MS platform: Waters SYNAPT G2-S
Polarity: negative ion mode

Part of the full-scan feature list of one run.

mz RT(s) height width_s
384.868 855 1.6e2 44
245.857 860 4.8e2 59
399.846 860 2.1e2 36
332.856 860 1.9e2 28
411.784 860 1.4e2 24
341.858 860 1.2e2 39
597.769 863 1.4e2 28
157.010 863 1.3e2 32
712.715 863 1.1e2 39
254.913 868 7.4e2 35
197.892 868 2.0e2 47
238.928 868 1.2e2 36
358.871 868 9.4e1 24
270.890 880 2.0e2 20
426.792 883 1.5e2 20
